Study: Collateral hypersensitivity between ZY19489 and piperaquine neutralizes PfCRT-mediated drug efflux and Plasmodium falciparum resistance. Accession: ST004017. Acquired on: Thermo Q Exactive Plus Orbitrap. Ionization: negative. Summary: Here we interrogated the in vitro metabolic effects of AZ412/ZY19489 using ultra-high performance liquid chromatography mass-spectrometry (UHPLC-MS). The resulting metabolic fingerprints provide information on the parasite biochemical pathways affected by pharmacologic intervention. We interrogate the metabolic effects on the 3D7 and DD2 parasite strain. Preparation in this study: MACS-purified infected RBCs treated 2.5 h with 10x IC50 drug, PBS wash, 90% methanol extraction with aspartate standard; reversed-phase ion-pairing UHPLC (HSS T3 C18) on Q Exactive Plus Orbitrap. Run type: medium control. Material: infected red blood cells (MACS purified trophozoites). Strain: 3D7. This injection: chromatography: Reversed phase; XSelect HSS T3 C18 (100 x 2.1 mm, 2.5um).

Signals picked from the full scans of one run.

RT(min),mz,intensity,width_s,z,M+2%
20.85,374.235,1.2e5,6,-,-
20.85,554.528,1.2e5,6,1,-
20.85,479.350,7.6e4,43,-,-
20.86,440.259,5.8e5,6,1,31
20.86,380.282,1.5e5,17,-,-
20.87,319.229,1.2e5,8,-,-
20.87,356.237,6.4e4,5,-,-
20.87,499.296,6.3e4,18,-,-
20.88,258.208,2.6e5,5,-,-
20.88,428.259,1.7e5,6,1,34
20.88,452.303,1.4e5,6,-,-
20.88,528.476,1.3e5,8,1,-
20.88,345.277,1.2e5,6,-,-
20.88,404.301,1.1e5,9,-,-
20.88,331.269,7.7e4,35,-,-
20.89,392.246,5.3e5,6,1,-
20.89,475.263,3.1e5,4,1,-
20.89,407.270,1.7e5,11,-,-
20.89,418.370,1.6e5,6,1,-
20.89,469.329,1.2e5,75,-,-
20.89,368.201,7.4e4,5,-,-
20.89,363.243,7.3e4,10,-,-
20.89,521.361,6.4e4,60,-,-
20.90,447.337,4.2e5,6,1,27
20.90,467.386,1.6e5,9,1,-
20.90,441.371,1.5e5,7,-,-
20.90,472.385,1.3e5,6,-,-
20.90,368.249,1.1e5,7,-,-
20.90,444.346,8.7e4,7,-,-
20.90,483.418,7.1e4,5,-,-
20.90,385.345,6.7e4,8,-,-
20.90,378.230,6.6e4,8,-,-
20.90,531.345,6.2e4,51,-,-
20.91,421.309,5.5e5,6,1,-
20.91,359.256,5.5e5,5,1,-
20.91,360.219,2.5e5,9,1,-
20.91,283.229,1.0e5,9,-,-
20.91,339.303,9.5e4,7,-,-
20.91,267.234,9.3e4,9,-,-
20.91,610.591,7.3e4,12,-,-
20.91,419.342,7.0e4,11,-,-
20.92,334.240,4.8e5,5,1,-
20.92,474.264,3.0e5,6,-,-
20.92,407.329,2.5e5,18,1,-
20.92,269.213,2.4e5,6,-,-
20.92,445.309,1.8e5,6,-,-
20.92,424.345,1.8e5,6,-,-
20.92,397.228,1.1e5,5,-,-
20.92,510.429,9.4e4,12,-,-
20.92,419.270,8.7e4,13,-,-
20.93,428.314,6.9e5,6,1,-
20.93,464.303,6.3e5,10,1,8
20.93,416.313,2.8e5,6,1,-
20.93,404.270,1.2e5,6,-,-
20.93,736.495,8.7e4,72,1,-
20.93,443.314,8.6e4,9,-,-
20.93,421.228,8.6e4,4,-,-
20.93,447.325,8.1e4,53,-,-
20.93,466.338,6.8e4,16,-,-
20.93,360.256,6.6e4,11,-,-
20.94,433.358,3.3e5,6,1,31
20.94,457.358,2.8e5,6,1,32
20.94,441.290,1.7e5,9,1,30
20.94,402.266,1.3e5,9,-,-
20.94,368.249,1.0e5,7,-,-
20.94,476.261,7.5e4,11,-,-
20.94,255.197,7.0e4,5,-,-
20.94,397.381,6.6e4,4,-,-
20.94,413.275,6.3e4,4,-,-
20.94,378.339,6.1e4,6,-,-
20.95,390.249,2.2e5,5,-,-
20.95,367.298,1.2e5,9,-,-
20.95,389.253,1.0e5,5,-,-
20.95,380.212,7.0e4,4,-,-
20.96,443.306,2.6e5,16,1,-
20.96,346.241,1.5e5,6,-,-
20.96,336.219,1.4e5,6,-,-
20.96,409.345,1.3e5,8,-,-
20.96,616.500,7.9e4,4,-,-
20.96,366.227,7.2e4,5,-,-
20.97,443.387,7.5e5,6,1,-
20.97,429.335,2.3e5,12,1,-
20.97,482.361,2.0e5,8,1,-
20.97,275.166,2.0e5,6,-,-
20.97,458.317,1.8e5,9,-,-
20.97,342.266,1.8e5,9,-,-
20.97,712.495,1.7e5,76,-,-
20.97,493.366,8.9e4,11,-,-
20.97,469.439,8.4e4,10,-,-
20.97,263.214,7.7e4,5,-,-
20.97,359.249,7.2e4,7,-,-
20.97,495.301,6.9e4,15,-,-
20.97,393.296,6.7e4,9,-,-
20.98,403.334,1.4e5,6,-,-
20.98,410.365,9.0e4,5,-,-
20.98,441.254,7.8e4,6,-,-
20.99,269.224,1.1e5,5,-,-
20.99,362.271,1.1e5,8,-,-
20.99,760.516,9.7e4,57,1,-
20.99,550.460,8.4e4,8,-,-
20.99,467.281,8.0e4,5,-,-
20.99,324.255,7.6e4,11,-,-
20.99,330.209,6.2e4,7,-,-
21.00,357.277,2.6e5,7,1,-
21.00,250.145,2.1e5,5,-,-
21.00,305.213,1.6e5,10,-,-
21.00,347.235,8.7e4,5,-,-
21.00,417.254,6.1e4,6,-,-
21.01,405.291,9.5e4,8,-,-
21.01,488.328,8.9e4,6,-,-
21.01,417.290,8.2e4,13,-,-
21.01,308.224,7.8e4,7,-,-
21.01,391.257,6.1e4,11,-,-
21.02,410.256,1.6e5,6,1,-
21.02,326.271,1.0e5,9,-,-
21.02,459.265,8.5e4,5,-,-
21.02,483.309,6.9e4,5,-,-
21.02,386.212,6.8e4,7,-,-
21.03,336.256,1.8e5,8,1,-
21.03,313.239,9.2e4,8,-,-
21.03,688.494,8.9e4,88,-,-
21.03,369.313,7.6e4,8,-,-
21.03,713.498,7.4e4,71,-,-
21.04,429.371,1.8e5,7,1,-
21.04,323.191,1.4e5,5,-,-
21.04,370.261,1.2e5,7,-,-
21.04,430.282,1.2e5,7,1,-
21.04,371.249,7.2e4,7,-,-
21.04,440.314,6.5e4,4,-,-
21.04,552.476,6.4e4,13,-,-
21.05,376.264,5.7e5,5,1,33
21.05,483.382,2.9e5,7,1,-
21.05,406.238,1.5e5,5,-,-
21.05,517.366,1.4e5,7,1,-
21.05,271.229,1.4e5,6,-,-
21.06,512.445,2.4e5,10,1,-
21.06,262.182,1.4e5,7,-,-
21.06,459.338,1.3e5,6,-,-
21.06,330.222,1.2e5,8,-,-
21.06,333.208,8.4e4,8,-,-
21.06,393.254,6.3e4,7,-,-
21.07,499.377,2.8e5,5,1,-
21.07,475.332,2.7e5,5,1,22
21.07,385.228,6.2e4,5,-,-
21.08,297.255,9.6e4,5,-,-
21.08,257.213,7.0e4,10,-,-
21.08,335.272,6.3e4,11,-,-
21.08,319.217,6.1e4,5,-,-
21.09,440.259,3.5e5,6,-,-
21.09,442.256,1.2e5,6,-,-
21.09,258.208,1.1e5,5,-,-
21.09,461.325,7.0e4,8,-,-
21.09,374.235,6.7e4,7,-,-
21.09,437.281,6.2e4,8,-,-
21.10,269.213,2.4e5,6,1,-
21.10,415.355,1.9e5,8,1,-
21.10,295.229,7.7e4,12,-,-
21.10,416.303,7.7e4,7,-,-
21.11,433.309,5.5e5,7,1,-
21.11,399.361,3.7e5,11,1,-
21.11,343.298,2.8e5,5,1,-
21.11,469.285,1.6e5,7,1,31
21.11,344.281,1.0e5,6,-,-
21.11,291.197,6.4e4,5,-,-
21.11,392.259,6.4e4,15,-,-
21.12,420.277,1.8e5,13,-,-
21.12,382.261,1.6e5,6,-,-
21.12,433.321,1.3e5,9,-,-
21.12,335.191,8.6e4,5,-,-
21.12,496.377,7.0e4,10,-,-
21.12,435.361,7.0e4,12,-,-
21.13,431.314,2.0e5,7,-,-
21.13,579.476,1.4e5,40,-,-
21.13,381.261,1.3e5,55,-,-
21.13,472.333,8.2e4,7,-,-
21.14,401.304,5.1e5,8,1,-
21.14,320.201,3.5e5,5,1,31
21.14,377.259,3.5e5,6,-,-
21.14,330.230,1.8e5,5,-,-
21.14,341.282,9.5e4,12,-,-
21.14,465.408,6.3e4,7,-,-
21.15,270.208,5.4e5,5,1,-
21.15,379.256,1.1e5,6,-,-
21.15,285.244,8.0e4,16,-,-
21.15,461.378,7.6e4,13,-,-
21.15,372.277,6.3e4,7,-,-
21.16,442.202,1.7e5,5,-,-
21.16,359.212,1.1e5,5,-,-
21.16,368.330,1.1e5,6,-,-
21.16,386.271,8.2e4,7,-,-
21.16,476.364,7.6e4,5,-,-
21.16,516.395,6.5e4,12,-,-
21.17,404.306,6.7e5,5,-,-
21.17,425.340,2.8e5,10,-,-
21.17,323.235,2.6e5,5,1,-
21.17,457.286,2.3e5,7,1,29
21.17,379.298,1.9e5,8,-,-
21.17,406.304,1.8e5,5,1,-
21.17,406.225,1.2e5,5,-,-
21.17,452.303,1.1e5,19,-,-
